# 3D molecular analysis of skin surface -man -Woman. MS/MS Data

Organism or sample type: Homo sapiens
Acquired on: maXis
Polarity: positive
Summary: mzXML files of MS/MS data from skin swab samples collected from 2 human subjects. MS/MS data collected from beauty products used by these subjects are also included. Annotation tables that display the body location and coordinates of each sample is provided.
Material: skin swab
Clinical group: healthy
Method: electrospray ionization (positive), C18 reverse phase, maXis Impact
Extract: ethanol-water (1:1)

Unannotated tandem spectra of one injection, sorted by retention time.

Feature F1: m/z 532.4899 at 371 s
strong (>30%): 529.3597 132.0969 402.6669 261.1279 201.1197 371.2776 239.1427 212.1406 221.1441 383.3726 399.1923 236.9627 179.0747 437.2003

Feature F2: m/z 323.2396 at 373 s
strong (>30%): 321.2394 153.0947 167.1039 321.1741 107.0871
medium (5-30%): 288.9679 284.3050 136.9719 306.2515 223.1910 239.1276 285.2856 293.2051 307.2623

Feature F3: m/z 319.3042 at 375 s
strong (>30%): 317.2078
medium (5-30%): 189.1347 217.2053 281.0994 133.0850 161.1460 151.0976 213.2291 170.1998 187.9952 256.0719 303.2360 199.1492 273.1785

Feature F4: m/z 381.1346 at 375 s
strong (>30%): 379.2445 341.2686 145.0169 318.0468 321.2346 269.1870 379.3778 277.2159 310.8480 121.0749 321.2596 219.2160 313.1997 282.2817

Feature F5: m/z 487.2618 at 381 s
strong (>30%): 365.1503 227.1993 424.1815 228.2104 406.1802 222.9702 239.1428 401.1698 393.9654 233.1157 360.2825 335.8239 445.1674 383.1585

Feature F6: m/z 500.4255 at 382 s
strong (>30%): 236.1482 498.2988 482.3800
medium (5-30%): 463.2895 237.1479 496.7563 498.7898 111.0795 484.3886 144.1025 421.2344 446.2556 363.3031 369.1336

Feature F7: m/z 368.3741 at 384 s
strong (>30%): 327.1960 366.1381
medium (5-30%): 105.0682 286.1399 341.1548 105.1171 219.1335 328.2057 239.1333 366.2870 115.0725 345.2073 91.0597 155.1055

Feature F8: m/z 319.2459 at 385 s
strong (>30%): 305.2699 301.2189 221.1175 223.1759 198.2234 307.8099 284.2275 151.0968 303.2047 220.8424 257.1323 276.0276 280.1658 317.2167

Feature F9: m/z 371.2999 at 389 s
strong (>30%): 326.2432 327.1928 346.1935 348.2998 365.2054 250.0945 270.0688 193.1235 137.1346 283.2726 369.2465 151.0648 255.1552 313.0829

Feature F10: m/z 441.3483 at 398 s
strong (>30%): 315.1805 439.3419 438.3586 247.2079 209.1187 316.1873 318.1921 338.7000 439.3164 439.7299 89.0616 215.1337 439.2001
medium (5-30%): 165.0901

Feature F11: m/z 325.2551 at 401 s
strong (>30%): 265.1447 305.2491 323.2547 96.0521 109.1001 236.1915 199.0228 125.0974 141.0012 150.9794 285.2820 161.1381 269.8861 219.0363

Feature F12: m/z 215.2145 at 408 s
strong (>30%): 173.1528 193.0574 139.1158 145.1271 153.1684 117.0930 212.7991 101.1081 131.1039 195.1757 175.1341 102.9534 92.9743 167.1423

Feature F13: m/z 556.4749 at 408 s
strong (>30%): 540.4160 371.2259 177.1128 539.4149 327.2077 495.3772 496.3904 166.0930 302.2780 541.9609 276.1631 327.8704 453.3333 438.2414

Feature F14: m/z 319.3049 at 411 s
strong (>30%): 317.2104 151.0973
medium (5-30%): 188.1288 275.2643 169.1993 303.0695 313.2031 134.0874 144.9426 225.0886 127.1579 198.8796 256.7697 317.3585

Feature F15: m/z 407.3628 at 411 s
strong (>30%): 257.2457 133.0874 405.2615 151.0992 169.2146 239.1501 236.1823 196.8418 258.2483 364.2064 388.2431 405.2990 107.0870 245.0879

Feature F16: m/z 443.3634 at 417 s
strong (>30%): 412.3040 441.3649 392.9075 427.8020 419.3813 387.1930 206.0833 328.9090 410.6732 427.0203 386.1932 148.1223 173.1147 344.2085

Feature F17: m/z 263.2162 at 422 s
strong (>30%): 261.1334
medium (5-30%): 131.8752 183.0161 224.1043 233.0882 261.1830 223.1075 245.0847 201.1648 236.8401
weak (<5%): 193.1624

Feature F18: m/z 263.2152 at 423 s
strong (>30%): 261.1304 261.1081 215.9428 159.1161 261.0636
medium (5-30%): 119.0816 218.1534 223.0978

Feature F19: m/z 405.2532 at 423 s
strong (>30%): 325.2724
medium (5-30%): 326.2725 279.1638 403.2753 378.3228 327.2708 306.7841 139.1110 112.0884 199.1490 245.7581 251.7780 307.2339 375.3647

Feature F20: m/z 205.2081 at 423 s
strong (>30%): 184.1109 93.0664 135.1263 149.1364 192.1128 111.0459 194.0485 163.1426 181.0587 123.1153 109.1000 135.1564

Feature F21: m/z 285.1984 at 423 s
strong (>30%): 239.2134 243.0793 179.1439 269.2357 171.0653 125.0973 283.1481 139.0242 195.1784 205.1899 269.1870 137.1324 203.1855 165.1287

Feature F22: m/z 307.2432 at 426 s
strong (>30%): 165.1339 125.1263 269.1803 121.1011 234.0889 133.0984 305.1584 305.2525 266.9940
medium (5-30%): 272.8857 147.8536

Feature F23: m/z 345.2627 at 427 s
strong (>30%): 251.2373 343.2352 343.2276 171.9906 305.1447 343.1916 107.0869 326.2688 327.2472 280.7256 163.1478 313.2876 343.3044 186.8644

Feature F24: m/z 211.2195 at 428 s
strong (>30%): 95.0855 137.1335 141.0258 130.9991 209.0275 171.0991 111.1151 96.0893 192.9467 193.1596
medium (5-30%): 109.1000 110.1084 123.1242 193.1928

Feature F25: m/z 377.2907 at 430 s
strong (>30%): 195.1239 375.2390 227.1415 357.7751 361.2351 375.1244 121.0924 82.1005 367.0680 375.1800 120.0806 166.0918 305.2144 328.2308

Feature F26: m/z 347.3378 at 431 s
strong (>30%): 151.0959 273.0569 130.9993 211.1276 345.2120 245.1287 314.2256
medium (5-30%): 307.9289 107.0685 307.2274 345.2545 310.6693 267.1537 325.2132

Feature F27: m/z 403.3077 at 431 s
strong (>30%): 401.3145
medium (5-30%): 401.2671 400.3786 141.0591 335.2154 235.9807 312.2998 311.2961 252.7266 285.1781 185.0248 255.2308 134.9947 283.1351

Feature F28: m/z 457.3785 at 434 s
strong (>30%): 455.2985 341.1732 439.3631 110.0354 189.1621 187.1453 229.2188 455.2508 353.3848 433.3065 402.1963 442.3297 455.4171 154.9197

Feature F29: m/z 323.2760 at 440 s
strong (>30%): 321.2393
medium (5-30%): 119.0926 140.9716 268.0976 285.2668 93.0684 115.9559 321.1240 318.2633 123.1199 253.0841 275.1225 263.2419 173.1095

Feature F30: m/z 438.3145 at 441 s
strong (>30%): 127.9964 436.3598 376.0364 386.2579 398.1875 362.6929 234.1196 436.3067 330.2567 427.3052 133.0847 354.1727 421.3441 172.1213

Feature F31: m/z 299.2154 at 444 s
strong (>30%): 253.2150 219.2157 271.2230 99.0790 179.1491 108.0879 198.0160 149.1253 225.2168 123.1131 185.1598 97.0631 144.1457 164.1609

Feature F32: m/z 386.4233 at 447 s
strong (>30%): 368.3888
medium (5-30%): 369.3930 343.2086 384.2733 371.2470 221.1086 236.1670 312.7630 324.3557 294.8940 338.3661 301.2051 108.0922 350.3870

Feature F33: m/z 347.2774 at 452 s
strong (>30%): 345.2411
medium (5-30%): 305.1553 229.2096 235.2474 301.7477 309.2400 172.1160 150.1297 330.9260 226.2576 345.0841 345.1644 327.2834 202.7941

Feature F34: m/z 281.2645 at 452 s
strong (>30%): 243.2310 245.2269 263.2373 153.1290 205.1929 95.0873 107.0849 122.1040
medium (5-30%): 223.2117 139.1522 117.0728 143.1013 187.1693 207.1789

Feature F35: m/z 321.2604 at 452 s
strong (>30%): 161.1333 253.0366 268.2409 319.2225 305.0441 151.0870 134.1243 206.8382 264.1338 200.9760 301.0843 319.1879 207.7665 315.9032

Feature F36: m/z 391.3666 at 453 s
strong (>30%): 195.1216 285.2747
medium (5-30%): 133.0854 196.1233 178.1677 259.0835 197.2260 177.1107 283.0443 325.2173 333.1668 283.8216 149.0149 350.1559

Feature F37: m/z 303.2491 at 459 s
strong (>30%): 175.0235 231.0753 299.2741 245.2282 301.1256 232.0898 278.9614 301.1598 237.1896 301.0877 240.1872 245.2718 256.1133

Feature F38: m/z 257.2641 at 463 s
strong (>30%): 121.0989 255.1873 219.2070 221.2287 153.1093 135.1148 111.1193 131.1130 103.0725 249.2583 171.1383 255.2328 140.1599 198.0273

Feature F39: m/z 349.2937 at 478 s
strong (>30%): 347.2520 297.8195 135.1148 346.0198 272.2679 275.7002 137.9937 145.9842 305.2385 288.1257 161.9274 186.9922 128.9662
medium (5-30%): 308.0961

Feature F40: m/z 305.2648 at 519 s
strong (>30%): 258.8721 263.1965 303.1075 186.8018 196.1805

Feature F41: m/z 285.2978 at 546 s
strong (>30%): 257.2476
medium (5-30%): 138.1365 153.1315 219.2013 201.1961 145.1224 173.1598 146.0084 187.1721 177.1599 150.9697 117.0923 149.1317 258.2506

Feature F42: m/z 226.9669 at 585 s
strong (>30%): 158.9619 183.0903 170.0829 182.0669 182.0240 212.0275 90.9799 187.1228
medium (5-30%): 212.1318 214.0025 197.1181 190.2418

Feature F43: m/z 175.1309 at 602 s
strong (>30%): 173.0787 113.0711
medium (5-30%): 136.9949 158.0835 173.1098 147.0729 107.9701 112.0863 159.0809 126.9828 167.0650

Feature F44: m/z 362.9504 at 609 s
strong (>30%): 158.9705 226.9586 361.1361 361.1898 90.9828 346.2568
medium (5-30%): 361.1526 360.3770 361.0725 361.2503 157.1792
